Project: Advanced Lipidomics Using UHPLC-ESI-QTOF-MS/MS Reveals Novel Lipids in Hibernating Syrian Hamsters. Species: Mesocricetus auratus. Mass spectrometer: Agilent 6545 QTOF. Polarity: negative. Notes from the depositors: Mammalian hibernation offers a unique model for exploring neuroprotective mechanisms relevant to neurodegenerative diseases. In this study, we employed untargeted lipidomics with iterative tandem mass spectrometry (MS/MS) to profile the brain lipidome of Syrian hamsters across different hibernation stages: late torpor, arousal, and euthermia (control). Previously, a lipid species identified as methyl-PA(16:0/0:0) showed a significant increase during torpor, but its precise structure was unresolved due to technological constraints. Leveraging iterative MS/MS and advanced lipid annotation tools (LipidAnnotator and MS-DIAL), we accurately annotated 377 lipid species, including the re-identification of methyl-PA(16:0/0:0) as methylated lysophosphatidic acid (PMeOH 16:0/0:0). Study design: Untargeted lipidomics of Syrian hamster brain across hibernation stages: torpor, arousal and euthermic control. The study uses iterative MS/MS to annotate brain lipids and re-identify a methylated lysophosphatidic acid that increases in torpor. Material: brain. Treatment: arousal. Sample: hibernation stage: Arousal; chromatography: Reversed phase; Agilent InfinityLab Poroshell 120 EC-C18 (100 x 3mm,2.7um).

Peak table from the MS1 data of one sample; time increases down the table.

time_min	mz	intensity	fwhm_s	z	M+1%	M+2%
11.04	887.617	1.3e3	17	-	-	-
11.04	166.041	1.0e3	11	-	-	-
11.04	1186.572	7.2e2	11	-	-	-
11.05	861.543	1.0e3	12	-	-	-
11.06	800.558	1.8e3	9	-	-	-
11.06	865.538	1.1e3	11	-	-	-
11.06	1105.573	8.5e2	13	-	-	-
11.06	885.560	7.9e2	11	-	-	-
11.06	1022.567	3.0e3	11	1	48	19
11.06	779.569	1.6e3	12	-	-	-
11.06	972.640	1.4e3	8	1	60	-
11.06	829.613	8.4e2	17	-	-	-
11.08	116.928	2.6e3	100	-	-	-
11.08	1104.570	1.4e3	13	-	-	-
11.08	942.569	1.1e3	13	-	-	-
11.09	782.531	4.7e3	10	-	-	-
11.09	864.534	2.2e3	10	-	-	-
11.09	946.536	1.2e3	9	1	48	-
11.09	784.532	7.9e2	9	-	-	-
11.10	968.616	1.2e3	14	1	59	-
11.11	120.922	8.0e2	8	-	-	-
11.11	783.534	2.2e3	11	-	-	-
11.13	841.603	2.2e3	10	-	-	-
11.13	522.277	7.5e2	25	-	-	-
11.13	383.174	7.2e2	26	-	-	-
11.14	470.278	4.7e3	34	1	32	13
11.14	407.187	8.2e2	10	-	-	-
11.15	583.371	8.1e2	16	-	-	-
11.16	844.581	8.5e2	11	-	-	-
11.16	138.019	7.1e2	13	-	-	-
11.16	994.640	3.2e3	7	1	62	27
11.16	1098.626	8.7e2	7	1	71	-
11.16	1140.612	7.1e2	6	-	-	-
11.17	852.617	3.2e3	7	1	62	18
11.17	934.619	2.2e3	7	1	48	-
11.17	582.369	1.6e3	18	-	-	-
11.18	874.556	3.0e3	7	1	62	-
11.18	768.553	2.3e3	10	1	50	-
11.18	1016.622	2.2e3	6	1	62	-
11.18	810.593	2.1e3	6	-	-	-
11.18	854.577	1.3e3	6	1	66	-
11.18	382.376	7.0e2	8	-	-	-
11.18	483.302	6.9e2	18	-	-	-
11.19	855.632	4.1e3	6	-	-	-
11.19	902.565	4.0e3	6	1	52	25
11.19	242.175	1.3e3	9	-	-	-
11.19	956.559	1.3e3	8	1	59	-
11.19	457.276	8.1e2	15	-	-	-
11.19	185.117	7.1e2	14	-	-	-
11.20	816.617	3.5e3	7	1	48	21
11.20	870.644	3.4e3	7	1	52	19
11.20	898.676	3.3e3	6	1	52	19
11.20	1048.804	1.2e3	6	1	72	-
11.20	1096.804	1.1e3	6	1	60	-
11.20	815.617	1.0e3	6	-	-	-
11.20	1082.788	9.4e2	6	1	63	-
11.20	1063.823	8.6e2	6	-	-	-
11.20	1054.884	7.7e2	6	1	71	-
11.21	850.544	1.6e3	8	1	57	89
11.21	906.633	1.1e3	17	-	-	-
11.21	1178.546	8.2e2	11	-	-	-
11.21	393.317	7.8e2	21	-	-	-
11.21	221.154	7.3e2	15	-	-	-
11.21	900.569	7.2e2	5	-	-	-
11.21	708.307	1.3e3	11	-	-	-
11.21	1076.833	1.2e3	5	1	65	-
11.21	355.284	8.9e2	15	-	-	-
11.21	869.648	8.7e2	5	-	-	-
11.21	700.586	7.5e2	8	-	-	-
11.22	648.286	2.6e3	12	-	-	-
11.22	1062.821	1.4e3	6	-	-	-
11.22	1136.557	1.4e3	11	-	-	-
11.22	812.526	1.1e3	9	-	-	-
11.22	756.554	9.1e2	9	-	-	-
11.22	304.046	8.9e2	39	-	-	-
11.23	1498.163	3.2e3	5	1	108	45
11.23	924.692	2.2e3	4	1	55	-
11.23	876.558	1.7e3	6	1	49	74
11.23	709.561	1.4e3	15	-	-	-
11.23	960.634	1.2e3	7	1	71	-
11.23	271.227	1.0e3	16	-	-	-
11.23	1122.820	9.4e2	4	-	-	-
11.23	294.179	9.2e2	12	-	-	-
11.23	1056.560	7.9e2	10	-	-	-
11.23	685.524	7.0e2	9	-	-	-
11.24	938.653	5.7e3	6	1	54	19
11.24	956.612	4.6e3	4	1	66	28
11.24	842.631	3.2e3	5	1	50	21
11.24	896.657	3.0e3	4	1	54	-
11.24	928.582	3.0e3	4	1	70	-
11.24	730.289	1.5e3	13	-	-	-
11.24	1074.820	1.4e3	4	1	80	-
11.24	893.526	1.0e3	11	-	-	-
11.24	1108.807	9.6e2	4	1	74	88
11.24	790.310	9.1e2	14	-	-	-
11.24	544.300	8.7e2	10	-	-	-
11.24	327.182	8.4e2	10	-	-	-
11.24	841.630	7.9e2	3	-	-	-
11.24	895.662	7.2e2	4	-	-	-
11.25	1054.555	3.1e3	11	-	-	-
11.25	881.648	2.9e3	5	-	-	-
11.25	1020.656	1.8e3	7	1	62	-
11.25	1088.836	1.2e3	4	1	74	55
11.25	1102.852	1.2e3	4	1	58	-
11.25	1042.638	1.1e3	7	1	68	-
11.25	822.626	9.5e2	5	-	-	-
11.25	880.593	8.2e2	5	-	-	-
11.25	825.525	7.5e2	6	-	-	-
11.25	701.490	7.3e2	5	-	-	-
11.26	1524.179	4.9e3	4	1	99	40
11.26	872.504	9.4e2	9	-	-	-
11.26	1522.164	8.4e2	4	1	101	-
11.26	811.526	2.8e3	9	-	-	-
11.26	835.541	2.1e3	10	1	38	-
11.26	1548.179	1.5e3	4	1	97	50
11.26	998.551	1.2e3	11	-	-	-
11.26	906.533	9.3e2	11	-	-	-
11.26	1137.561	8.5e2	12	-	-	-
11.26	789.543	7.6e2	10	-	-	-
11.27	566.283	2.1e3	11	-	-	-
11.27	1454.094	2.0e3	7	1	106	52
11.27	1055.558	2.0e3	12	-	-	-
11.27	784.502	1.9e3	10	1	62	-
11.27	779.578	1.8e3	7	-	-	-
11.27	1476.075	1.8e3	7	1	82	-
11.27	866.505	1.1e3	9	-	-	-
11.27	868.620	9.3e2	5	-	-	-
11.27	732.304	8.9e2	7	-	-	-
11.27	1080.554	7.0e2	10	-	-	-
11.28	1478.089	3.0e3	5	1	72	37
11.28	904.742	2.9e3	6	1	64	-
11.28	626.304	1.9e3	10	-	-	-
11.28	824.522	1.4e3	8	-	-	-
11.28	848.533	1.1e3	10	1	63	-
11.29	856.742	5.5e3	6	1	54	27
11.29	876.711	3.7e3	6	1	71	26
11.29	1500.075	1.7e3	6	1	107	74
11.29	830.689	9.8e2	6	1	61	-
11.29	930.539	9.5e2	10	1	53	56
11.29	863.698	7.9e2	6	-	-	-
11.29	859.728	7.0e2	5	-	-	-
11.30	1130.078	5.1e3	4	1	76	34
11.30	890.727	4.9e3	5	1	56	22
11.30	1292.086	4.5e3	5	1	86	47
11.30	1316.085	1.9e3	4	1	96	44
11.30	568.298	1.2e3	7	-	-	-
11.30	470.300	1.0e3	4	-	-	-
11.30	649.289	9.1e2	11	-	-	-
11.30	786.502	8.6e2	8	-	-	-
11.31	870.757	4.3e3	5	1	60	24
11.31	158.974	4.3e3	8	1	18	-
11.31	884.773	1.8e3	6	1	66	-
11.31	650.301	1.7e3	7	1	42	-
11.31	525.466	1.4e3	8	1	45	-
11.31	692.598	1.1e3	9	-	-	-
11.31	1150.084	1.0e3	3	1	90	-
11.31	668.543	8.3e2	6	-	-	-
11.31	812.291	8.2e2	25	-	-	-
11.31	644.506	8.1e2	4	-	-	-
11.31	610.540	4.9e3	6	1	44	18
11.31	996.552	4.1e3	7	1	47	-
11.31	584.541	3.3e3	6	1	35	-
11.31	862.694	1.4e3	6	-	-	-
11.31	780.558	1.2e3	5	-	-	-
11.31	684.523	1.1e3	6	-	-	-
11.31	628.319	1.1e3	7	-	-	-
11.31	846.791	9.6e2	7	1	74	-
11.31	638.571	8.7e2	6	-	-	-
11.31	1160.555	7.7e2	6	1	67	-
11.32	654.565	2.1e3	7	1	43	-
11.32	592.528	1.9e3	7	1	47	-
11.32	1078.554	1.9e3	7	1	62	-
11.32	646.502	1.8e3	6	1	52	69
11.32	696.576	1.7e3	7	1	53	-
11.32	640.552	1.3e3	6	1	50	-
11.32	663.569	1.2e3	8	-	-	-
11.32	664.517	9.9e2	6	-	-	-
11.32	656.547	9.4e2	7	1	59	-
11.32	710.323	9.0e2	6	-	-	-
11.32	609.545	7.9e2	6	-	-	-
11.32	694.494	7.7e2	7	-	-	-
11.32	639.572	7.2e2	5	-	-	-
11.33	664.566	5.5e3	7	1	44	12
11.33	648.567	4.6e3	6	-	-	-
11.33	607.541	9.0e2	6	-	-	-
11.34	130.943	3.0e3	7	-	-	-
11.34	666.511	1.0e3	6	-	-	-
11.34	638.536	8.2e2	8	-	-	-
11.34	608.557	7.9e2	6	-	-	-
11.35	681.535	2.3e3	9	-	-	-
11.35	802.639	8.0e2	2	1	79	-
11.35	1022.564	7.9e2	6	-	-	-
11.36	143.991	8.9e2	8	-	-	-
11.36	858.559	3.1e3	7	1	63	-
11.36	1063.652	1.1e3	5	1	61	-
11.36	635.504	9.8e2	7	-	-	-
11.36	870.622	8.9e2	11	-	-	-
11.36	158.938	8.4e2	5	-	-	-
11.36	194.081	6.9e2	7	-	-	-
11.37	899.646	4.7e3	6	1	51	16
11.37	651.475	3.1e3	6	1	42	39
11.37	981.649	2.7e3	5	1	48	18
11.37	795.572	1.7e3	7	-	-	-
11.37	941.565	7.3e2	6	-	-	-
11.39	199.170	1.1e3	51	-	-	-
11.39	596.533	9.6e2	16	-	-	-
11.39	185.081	9.4e2	24	-	-	-
11.40	126.057	2.2e3	25	-	-	-
11.40	764.559	2.2e3	6	-	-	-
11.40	757.499	8.6e2	4	-	-	-
11.40	444.261	8.4e2	6	-	-	-
11.40	174.953	7.6e2	9	-	-	-
11.40	675.022	7.3e2	8	-	-	-
11.40	943.487	7.1e2	5	-	-	-
11.40	445.255	6.9e2	6	-	-	-
11.41	1066.614	3.8e3	6	1	62	16
11.41	1148.617	1.9e3	5	1	58	-
11.41	861.483	1.1e3	5	1	68	-
11.41	925.660	8.8e2	6	1	72	-
11.41	1060.643	1.3e3	6	1	61	-
11.41	703.571	1.2e3	2	1	59	-
11.41	924.591	1.1e3	4	-	-	-
11.41	149.978	9.6e2	12	-	-	-
11.42	667.599	3.6e3	8	1	48	-
11.42	978.641	2.7e3	7	1	60	-
11.42	843.656	2.6e3	6	1	52	-
11.42	960.634	7.5e2	3	-	-	-
11.43	938.652	3.5e3	5	1	48	23
11.43	910.624	2.3e3	5	1	52	-
11.43	976.634	1.1e3	4	1	62	-
11.43	1042.639	7.6e2	4	1	94	-
11.43	798.564	7.4e2	8	-	-	-
11.43	1021.659	7.1e2	4	-	-	-
11.44	879.636	1.0e3	4	-	-	-
11.44	515.446	9.4e2	7	-	-	-
11.45	964.669	4.1e3	5	1	57	20
11.45	724.580	1.3e3	9	-	-	-
11.45	987.652	8.0e2	2	-	-	-
11.46	936.638	2.8e3	4	1	61	-
11.46	904.644	2.0e3	5	1	61	-
11.46	1046.672	1.4e3	5	1	67	-
11.46	803.578	1.2e3	7	-	-	-
11.46	393.317	1.2e3	24	-	-	-
11.46	888.652	1.2e3	5	-	-	-
11.46	1068.646	1.2e3	4	1	66	-
11.46	908.659	1.7e3	3	1	61	-
11.47	1026.604	1.1e3	9	-	-	-
11.47	285.220	1.0e3	11	-	-	-
11.47	383.173	8.3e2	12	-	-	-
11.47	656.580	8.3e2	4	-	-	-
11.48	677.491	4.7e3	5	1	43	36
11.48	768.553	4.3e3	4	1	47	15
11.48	868.613	3.2e3	4	1	54	-
11.48	802.574	1.9e3	5	-	-	-
11.48	884.570	7.2e2	9	-	-	-
11.49	525.467	1.3e3	4	-	-	-
11.49	886.580	9.5e2	6	-	-	-
11.49	850.556	9.4e2	4	-	-	-
11.49	1032.608	7.8e2	8	-	-	-
11.49	951.611	7.4e2	7	-	-	-
11.49	237.080	6.9e2	9	-	-	-
11.50	822.580	3.6e3	5	1	57	-
11.50	303.231	1.4e3	8	-	-	-
11.50	405.285	8.6e2	22	-	-	-
11.50	101.060	8.4e2	15	-	-	-
11.50	381.245	7.7e2	20	-	-	-
11.50	773.582	7.5e2	4	-	-	-
11.51	816.609	3.6e3	2	-	-	-
11.51	932.646	3.6e3	4	1	44	20
11.51	958.575	3.6e3	5	1	47	18
11.51	661.521	1.9e3	7	1	51	-
11.51	783.514	1.4e3	9	-	-	-
11.51	866.650	1.0e3	4	-	-	-
11.51	1176.638	8.3e2	6	-	-	-
11.51	988.636	5.2e3	4	1	62	19
11.51	718.538	4.1e3	5	1	51	-
11.51	1174.633	3.0e3	8	-	-	-
11.51	843.631	2.7e3	3	-	-	-
11.51	887.500	1.8e3	8	-	-	-
11.51	677.570	1.7e3	2	-	-	-
11.51	1070.638	1.4e3	4	1	51	-
11.51	800.542	1.0e3	3	-	-	-
11.51	923.662	9.3e2	6	-	-	-
11.51	874.822	8.4e2	4	-	-	-
11.51	1583.180	7.2e2	2	-	-	-
11.51	879.544	7.1e2	4	-	-	-
11.52	764.559	4.3e3	5	1	51	17
11.52	780.634	3.2e3	5	1	52	-
11.52	904.579	2.4e3	12	-	-	-
11.52	824.578	1.9e3	8	-	-	-
11.52	931.601	1.7e3	11	-	-	-
11.52	950.606	1.3e3	8	-	-	-
11.52	1634.229	1.2e3	4	1	102	61
11.52	944.601	1.2e3	5	1	48	-
11.52	755.569	9.7e2	11	-	-	-
11.52	683.525	9.0e2	4	-	-	-
11.52	871.621	8.9e2	13	-	-	-
11.52	225.024	8.8e2	3	-	-	-
11.52	865.517	8.5e2	6	-	-	-
11.52	1256.635	8.2e2	8	-	-	-
11.52	240.968	7.3e2	13	-	-	-
11.53	817.579	2.8e3	13	-	-	-
11.53	850.600	1.6e3	7	-	-	-
11.53	1040.578	1.4e3	5	1	61	-
11.53	986.584	1.2e3	7	1	60	-
11.53	784.517	8.5e2	6	-	-	-
11.54	1175.636	1.8e3	9	-	-	-
11.54	969.502	1.1e3	8	-	-	-
11.54	270.251	1.0e3	37	-	-	-
11.54	772.585	1.0e3	6	-	-	-
11.55	878.638	3.7e3	3	1	47	-
11.55	819.577	1.3e3	3	-	-	-
11.55	788.555	1.2e3	5	1	68	-
11.55	888.503	1.0e3	7	-	-	-
11.55	1013.622	9.4e2	7	-	-	-
11.55	453.284	8.5e2	13	-	-	-
11.55	718.589	7.8e2	8	-	-	-
11.56	838.555	2.3e3	20	-	-	-
11.56	821.595	1.8e3	3	-	-	-
11.56	1216.621	8.3e2	9	-	-	-
11.56	869.672	2.1e3	3	-	-	-
11.56	403.263	1.3e3	39	-	-	-
11.56	102.964	8.4e2	5	-	-	-
11.56	1200.646	7.1e2	3	-	-	-
11.57	1036.642	3.7e3	5	1	61	26
11.57	818.576	2.7e3	3	-	-	-
11.57	1118.643	1.7e3	6	1	62	-
11.57	905.585	1.6e3	15	-	-	-
11.57	679.558	1.5e3	4	-	-	-
11.57	355.284	8.5e2	22	-	-	-
11.57	194.081	8.1e2	7	-	-	-
11.57	445.255	7.1e2	3	-	-	-
11.58	269.247	3.8e3	411	-	-	-
11.58	844.594	2.7e3	4	1	43	-
11.58	854.631	2.5e3	5	1	57	-
11.58	996.656	2.3e3	4	1	64	35
11.58	920.558	1.2e3	19	1	48	-
11.58	937.639	9.0e2	3	-	-	-
11.58	730.560	7.7e2	3	-	-	-
11.59	1018.637	1.5e3	4	1	57	-
11.59	799.594	1.2e3	3	-	-	-
11.59	713.535	8.4e2	2	-	-	-
11.60	908.560	5.4e3	5	1	58	18
11.60	282.251	3.1e3	107	-	-	-
11.60	990.563	2.5e3	4	1	53	29
11.60	932.612	2.2e3	3	1	67	-
11.60	1072.565	1.3e3	4	1	62	-
11.60	489.250	1.0e3	24	-	-	-
11.60	485.259	8.7e2	14	-	-	-
11.60	143.990	8.5e2	4	-	-	-
11.60	221.153	8.4e2	16	-	-	-
11.60	803.643	7.2e2	6	-	-	-
11.60	802.513	7.1e2	2	-	-	-
11.61	834.562	5.6e3	14	1	49	20
11.61	843.595	5.0e3	13	-	-	-
11.61	714.542	3.8e3	4	1	46	-
11.61	877.605	3.7e3	4	1	51	-
11.61	912.638	2.9e3	4	1	64	-
11.61	751.550	2.6e3	4	-	-	-
11.61	829.579	1.7e3	14	-	-	-
11.61	863.647	1.7e3	4	1	57	-
11.61	582.390	1.5e3	14	-	-	-
11.61	1022.671	1.3e3	5	-	-	-
11.61	958.627	1.2e3	3	-	-	-
11.61	998.567	1.1e3	13	-	-	-
11.61	475.320	8.0e2	13	-	-	-
11.61	412.351	6.9e2	9	-	-	-
11.61	940.669	3.4e3	4	1	54	-
11.61	916.566	2.4e3	15	-	-	-
11.61	738.595	1.6e3	13	-	-	-
11.61	880.646	1.5e3	10	1	55	-
11.61	1054.643	1.3e3	3	-	-	-
11.61	1044.653	8.4e2	2	-	-	-
11.62	972.640	5.1e3	4	1	55	-
11.62	946.575	2.0e3	18	1	53	-
11.62	884.664	1.5e3	5	1	69	-
11.62	940.565	1.4e3	4	-	-	-
11.62	906.679	9.7e2	2	-	-	-
11.62	461.334	9.1e2	21	-	-	-
11.62	878.567	8.6e2	4	-	-	-
11.62	410.407	8.5e2	14	-	-	-
11.63	1239.278	4.3e3	3	1	79	61
11.63	858.562	3.4e3	4	1	55	-
11.63	680.544	3.4e3	4	-	-	-
11.63	602.527	2.9e3	4	1	47	45
11.63	1237.278	2.7e3	3	1	112	-
11.63	566.549	2.0e3	4	-	-	-
11.63	922.653	1.4e3	5	-	-	-
11.63	868.001	9.6e2	40	-	-	-
11.64	845.652	5.7e3	4	-	-	-
11.64	934.576	4.7e3	4	1	52	19
11.64	948.672	2.2e3	4	1	56	-
11.64	1016.578	2.1e3	5	1	63	-
11.64	917.570	1.3e3	8	-	-	-
11.64	966.632	1.0e3	4	1	77	-
11.64	151.005	7.7e2	2	-	-	-
11.65	926.652	5.0e3	4	1	47	-
11.65	864.572	3.7e3	17	1	50	27
11.65	898.625	3.1e3	3	1	51	-
11.65	737.592	3.1e3	13	-	-	-
